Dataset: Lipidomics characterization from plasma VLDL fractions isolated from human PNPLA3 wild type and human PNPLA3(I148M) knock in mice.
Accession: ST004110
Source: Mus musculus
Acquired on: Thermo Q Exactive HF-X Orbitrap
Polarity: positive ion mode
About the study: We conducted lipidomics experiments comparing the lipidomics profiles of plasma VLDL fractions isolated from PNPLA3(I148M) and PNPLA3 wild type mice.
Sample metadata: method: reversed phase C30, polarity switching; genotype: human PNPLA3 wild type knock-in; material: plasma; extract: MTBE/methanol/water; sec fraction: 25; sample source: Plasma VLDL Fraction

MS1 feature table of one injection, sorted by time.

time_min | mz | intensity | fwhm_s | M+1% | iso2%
1.02 | 226.951 | 4.1e5 | 11 | - | -
1.02 | 245.100 | 2.4e5 | 7 | - | -
1.02 | 201.073 | 1.9e5 | 9 | - | -
1.02 | 231.084 | 1.4e5 | 14 | - | -
1.04 | 216.923 | 4.1e5 | 9 | - | -
1.04 | 341.266 | 2.2e5 | 13 | - | -
1.04 | 425.287 | 1.7e5 | 21 | - | -
1.05 | 412.209 | 2.0e5 | 10 | - | -
1.05 | 215.089 | 1.9e5 | 8 | - | -
1.05 | 457.277 | 1.4e5 | 21 | - | -
1.06 | 231.120 | 3.7e5 | 10 | - | -
1.06 | 213.110 | 3.3e5 | 14 | - | -
1.06 | 275.146 | 2.6e5 | 11 | - | -
1.06 | 201.110 | 2.6e5 | 8 | - | -
1.06 | 245.136 | 2.2e5 | 14 | - | -
1.06 | 257.099 | 2.2e5 | 8 | - | -
1.06 | 296.170 | 2.2e5 | 12 | - | -
1.06 | 240.180 | 2.1e5 | 16 | - | -
1.06 | 235.094 | 2.1e5 | 9 | - | -
1.06 | 200.089 | 1.8e5 | 10 | - | -
1.06 | 259.115 | 1.7e5 | 7 | - | -
1.06 | 229.105 | 1.7e5 | 13 | - | -
1.06 | 201.093 | 1.5e5 | 8 | - | -
1.08 | 209.201 | 5.8e5 | 10 | - | -
1.08 | 216.129 | 2.9e5 | 11 | - | -
1.08 | 241.105 | 1.4e5 | 6 | - | -
1.11 | 243.120 | 3.9e5 | 10 | - | -
1.11 | 353.222 | 1.6e5 | 9 | - | -
1.13 | 209.101 | 3.2e5 | 14 | - | -
1.13 | 265.141 | 2.6e5 | 11 | - | -
1.13 | 331.208 | 2.0e5 | 9 | - | -
1.13 | 311.146 | 1.8e5 | 12 | - | -
1.13 | 263.125 | 1.8e5 | 14 | - | -
1.13 | 313.162 | 1.7e5 | 13 | - | -
1.13 | 271.115 | 1.4e5 | 12 | - | -
1.13 | 255.120 | 1.4e5 | 8 | - | -
1.14 | 251.125 | 1.9e5 | 16 | - | -
1.14 | 325.162 | 1.9e5 | 13 | - | -
1.14 | 222.147 | 1.8e5 | 10 | - | -
1.14 | 301.162 | 1.6e5 | 13 | - | -
1.14 | 309.227 | 1.4e5 | 12 | - | -
1.14 | 258.170 | 1.4e5 | 14 | - | -
1.16 | 315.178 | 4.6e5 | 11 | - | -
1.16 | 285.131 | 3.6e5 | 13 | - | -
1.16 | 269.136 | 2.5e5 | 11 | - | -
1.16 | 259.094 | 2.1e5 | 20 | - | -
1.16 | 283.152 | 2.1e5 | 12 | - | -
1.16 | 281.136 | 2.0e5 | 16 | - | -
1.16 | 280.176 | 1.7e5 | 13 | - | -
1.16 | 210.170 | 1.6e5 | 13 | - | -
1.16 | 299.130 | 1.4e5 | 7 | - | -
1.16 | 213.148 | 1.4e5 | 11 | - | -
1.16 | 212.164 | 1.4e5 | 13 | - | -
1.17 | 235.154 | 5.7e5 | 11 | - | -
1.17 | 252.180 | 5.6e5 | 11 | - | -
1.17 | 309.167 | 1.9e5 | 13 | - | -
1.17 | 307.151 | 1.8e5 | 10 | - | -
1.17 | 329.193 | 1.7e5 | 15 | - | -
1.17 | 259.152 | 1.6e5 | 12 | - | -
1.17 | 216.159 | 1.5e5 | 11 | - | -
1.17 | 302.196 | 1.5e5 | 16 | - | -
1.17 | 339.178 | 1.4e5 | 11 | - | -
1.19 | 216.196 | 4.7e5 | 10 | - | -
1.19 | 232.154 | 4.4e5 | 11 | - | -
1.19 | 340.136 | 3.2e5 | 8 | - | -
1.19 | 266.173 | 2.8e5 | 10 | - | -
1.19 | 252.217 | 2.1e5 | 12 | - | -
1.19 | 280.212 | 1.9e5 | 13 | - | -
1.19 | 336.201 | 1.9e5 | 11 | - | -
1.19 | 256.154 | 1.7e5 | 12 | - | -
1.19 | 309.131 | 1.7e5 | 11 | - | -
1.19 | 304.175 | 1.5e5 | 11 | - | -
1.19 | 415.169 | 1.4e5 | 7 | - | -
1.19 | 266.196 | 1.4e5 | 13 | - | -
1.19 | 268.212 | 1.4e5 | 10 | - | -
1.19 | 239.164 | 1.4e5 | 11 | - | -
1.19 | 260.201 | 1.4e5 | 12 | - | -
1.20 | 203.091 | 6.9e5 | 9 | - | -
1.20 | 315.084 | 6.1e5 | 9 | - | -
1.20 | 244.191 | 6.0e5 | 12 | 15 | 17
1.20 | 239.128 | 4.9e5 | 13 | - | -
1.20 | 293.196 | 3.1e5 | 8 | - | -
1.20 | 230.175 | 2.9e5 | 10 | - | -
1.20 | 310.222 | 2.7e5 | 11 | - | -
1.20 | 281.173 | 2.5e5 | 12 | - | -
1.20 | 269.173 | 2.3e5 | 13 | - | -
1.20 | 243.157 | 2.2e5 | 11 | - | -
1.20 | 575.231 | 2.2e5 | 7 | - | -
1.20 | 293.172 | 2.1e5 | 14 | - | -
1.20 | 225.149 | 2.0e5 | 9 | - | -
1.20 | 267.158 | 2.0e5 | 14 | - | -
1.20 | 297.167 | 1.9e5 | 12 | - | -
1.20 | 223.169 | 1.8e5 | 13 | - | -
1.20 | 318.191 | 1.8e5 | 10 | - | -
1.20 | 264.181 | 1.7e5 | 11 | - | -
1.20 | 247.154 | 1.7e5 | 11 | - | -
1.20 | 337.197 | 1.6e5 | 12 | - | -
1.20 | 283.189 | 1.5e5 | 16 | - | -
1.20 | 279.157 | 1.4e5 | 17 | - | -
1.20 | 240.069 | 1.4e5 | 11 | - | -
1.20 | 242.175 | 1.4e5 | 13 | - | -
1.22 | 365.192 | 4.9e5 | 10 | 19 | -
1.22 | 214.180 | 4.6e5 | 11 | - | -
1.22 | 321.166 | 2.8e5 | 10 | - | -
1.22 | 350.181 | 2.6e5 | 8 | - | -
1.22 | 236.163 | 2.1e5 | 10 | - | -
1.22 | 257.172 | 2.1e5 | 14 | - | -
1.22 | 285.167 | 1.9e5 | 17 | - | -
1.22 | 227.164 | 1.9e5 | 10 | - | -
1.22 | 286.238 | 1.6e5 | 17 | - | -
1.22 | 272.222 | 1.6e5 | 18 | - | -
1.22 | 249.146 | 1.5e5 | 12 | - | -
1.22 | 284.185 | 1.4e5 | 12 | - | -
1.22 | 272.185 | 1.4e5 | 15 | - | -
1.22 | 263.162 | 1.4e5 | 13 | - | -
1.23 | 279.093 | 4.9e5 | 10 | 21 | -
1.23 | 256.191 | 2.1e5 | 19 | - | -
1.24 | 241.180 | 2.0e5 | 13 | - | -
1.24 | 237.185 | 1.6e5 | 21 | - | -
1.24 | 288.217 | 1.5e5 | 13 | - | -
1.24 | 253.179 | 1.5e5 | 15 | - | -
1.26 | 357.956 | 8.1e5 | 10 | 12 | 55
1.28 | 258.206 | 1.7e5 | 16 | - | -
1.28 | 255.195 | 1.6e5 | 17 | - | -
1.28 | 271.227 | 1.5e5 | 13 | - | -
1.28 | 242.211 | 1.4e5 | 17 | - | -
1.28 | 277.177 | 1.4e5 | 16 | - | -
1.29 | 310.235 | 1.8e5 | 11 | - | -
1.31 | 312.180 | 2.9e5 | 12 | - | -
1.31 | 283.167 | 1.6e5 | 8 | - | -
1.32 | 277.143 | 6.5e5 | 12 | 18 | -
1.32 | 295.154 | 4.9e5 | 9 | - | -
1.32 | 393.286 | 3.0e5 | 10 | - | -
1.32 | 340.212 | 2.8e5 | 12 | 26 | -
1.32 | 376.259 | 2.1e5 | 9 | 31 | -
1.32 | 306.290 | 1.9e5 | 12 | - | -
1.35 | 294.227 | 4.1e5 | 8 | - | -
1.35 | 338.254 | 3.3e5 | 9 | - | -
1.35 | 277.201 | 1.8e5 | 8 | - | -
1.35 | 343.209 | 1.6e5 | 13 | - | -
1.35 | 230.190 | 1.5e5 | 9 | - | -
1.37 | 338.196 | 1.4e5 | 11 | - | -
1.39 | 315.121 | 6.9e5 | 14 | 19 | -
1.39 | 249.206 | 5.5e5 | 7 | 16 | -
1.39 | 271.188 | 3.3e5 | 7 | - | -
1.39 | 266.232 | 2.8e5 | 7 | - | -
1.39 | 285.205 | 2.0e5 | 11 | - | -
1.41 | 353.078 | 1.6e5 | 9 | - | -
1.41 | 302.233 | 1.5e5 | 20 | - | -
1.43 | 271.169 | 1.6e5 | 24 | - | -
1.46 | 242.035 | 4.7e5 | 5 | - | -
1.46 | 261.066 | 2.6e5 | 5 | - | -
1.46 | 201.008 | 1.8e5 | 6 | - | -
1.46 | 256.087 | 1.6e5 | 4 | - | -
1.47 | 288.289 | 6.1e5 | 14 | 19 | -
1.49 | 272.258 | 6.0e5 | 9 | 19 | -
1.49 | 305.157 | 2.0e5 | 6 | - | -
1.49 | 263.200 | 1.5e5 | 10 | - | -
1.50 | 242.284 | 4.7e5 | 8 | 18 | -
1.50 | 313.321 | 2.3e5 | 10 | - | -
1.52 | 214.253 | 1.9e5 | 9 | - | -
1.52 | 291.193 | 1.7e5 | 15 | - | -
1.54 | 269.211 | 2.3e5 | 17 | - | -
1.60 | 230.248 | 4.7e5 | 16 | 17 | -
1.63 | 268.191 | 3.7e5 | 8 | 14 | -
1.64 | 289.237 | 2.5e5 | 8 | - | -
1.69 | 288.253 | 3.8e5 | 16 | - | -
1.70 | 233.110 | 1.4e5 | 7 | - | -
1.75 | 344.157 | 3.4e5 | 10 | - | -
1.75 | 381.110 | 2.3e5 | 12 | - | -
1.78 | 388.212 | 7.5e5 | 10 | 27 | -
1.79 | 431.218 | 3.0e5 | 10 | 28 | -
1.81 | 417.405 | 2.3e5 | 12 | 31 | -
1.82 | 309.242 | 1.9e5 | 13 | - | -
1.82 | 470.369 | 1.9e5 | 11 | - | -
1.84 | 232.112 | 4.0e5 | 8 | 21 | -
1.84 | 426.342 | 2.0e5 | 12 | - | -
1.85 | 310.180 | 5.3e5 | 11 | 30 | -
1.85 | 291.232 | 4.0e5 | 12 | 18 | -
1.85 | 382.316 | 2.1e5 | 10 | - | -
1.85 | 326.269 | 1.8e5 | 12 | 23 | -
1.87 | 312.230 | 2.0e5 | 9 | - | -
1.87 | 313.143 | 1.9e5 | 10 | - | -
1.93 | 455.421 | 7.5e5 | 12 | 35 | 5
1.94 | 378.321 | 4.3e5 | 9 | - | -
1.97 | 399.251 | 2.5e5 | 10 | 24 | -
1.97 | 342.168 | 1.4e5 | 9 | - | -
1.98 | 301.141 | 5.5e5 | 10 | 21 | -
1.98 | 302.305 | 2.5e5 | 17 | 18 | -
1.98 | 443.421 | 1.6e5 | 15 | 28 | -
2.00 | 316.321 | 1.5e5 | 23 | - | -
2.01 | 324.217 | 3.0e5 | 10 | 18 | -
2.04 | 620.437 | 1.7e5 | 12 | - | -
2.06 | 475.447 | 5.0e5 | 9 | 30 | -
2.06 | 532.385 | 2.1e5 | 11 | 34 | -
2.07 | 576.411 | 2.2e5 | 12 | - | -
2.12 | 488.358 | 2.5e5 | 12 | - | -
2.12 | 444.332 | 1.7e5 | 12 | 27 | -
2.13 | 440.358 | 1.4e5 | 14 | - | -
2.21 | 258.279 | 2.1e5 | 14 | - | -
